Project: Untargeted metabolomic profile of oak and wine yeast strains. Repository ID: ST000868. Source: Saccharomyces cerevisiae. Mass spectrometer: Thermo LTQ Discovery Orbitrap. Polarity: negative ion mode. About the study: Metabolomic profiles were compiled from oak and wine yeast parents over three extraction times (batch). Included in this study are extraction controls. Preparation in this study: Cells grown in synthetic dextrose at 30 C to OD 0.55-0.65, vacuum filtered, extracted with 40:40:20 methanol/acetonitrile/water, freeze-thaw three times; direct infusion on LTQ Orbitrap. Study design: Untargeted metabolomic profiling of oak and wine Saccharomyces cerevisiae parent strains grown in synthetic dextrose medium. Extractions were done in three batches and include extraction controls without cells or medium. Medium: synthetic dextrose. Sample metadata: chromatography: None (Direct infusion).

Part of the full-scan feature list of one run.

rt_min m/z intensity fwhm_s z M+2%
0.42 655.568 2.5e5 4 - -
0.42 655.141 2.4e5 4 - -
0.42 220.887 1.3e5 10 - -
0.42 163.835 9.0e4 13 - -
0.42 72.822 6.6e4 3 - -
0.42 72.837 6.0e4 4 - -
0.42 280.932 3.5e4 4 - -
0.43 655.890 1.0e5 4 - -
0.43 72.829 6.2e4 6 - -
0.43 72.849 5.1e4 7 - -
0.43 72.867 3.5e4 10 - -
0.43 163.954 3.3e4 3 - -
0.43 655.650 3.4e5 5 - -
0.43 163.950 8.2e4 4 - -
0.43 163.940 6.1e4 4 - -
0.43 116.960 5.8e4 14 - -
0.43 154.916 5.6e4 9 - -
0.44 655.252 4.5e5 3 2 -
0.44 326.607 1.9e5 7 - -
0.45 655.398 2.7e5 5 - -
0.45 654.955 9.8e4 2 - -
0.45 195.648 6.0e4 25 - -
0.46 655.164 4.3e5 4 - -
0.46 654.892 1.9e5 2 3 -
0.46 163.799 1.2e5 3 - -
0.46 72.794 5.1e4 2 - -
0.46 654.559 3.6e4 3 - -
0.46 87.299 2.6e4 2 - -
0.46 138.942 2.5e4 5 - -
0.47 655.180 3.5e5 2 - -
0.47 699.732 3.8e4 5 - -
0.47 196.373 3.3e4 3 - -
0.47 655.418 5.4e5 3 - -
0.48 655.663 2.6e5 3 - -
0.48 656.079 8.7e4 4 - -
0.48 72.860 4.2e4 9 - -
0.49 655.593 3.8e5 4 - -
0.49 655.809 2.3e5 4 - -
0.49 655.851 1.3e5 2 - -
0.49 163.877 9.9e4 10 - -
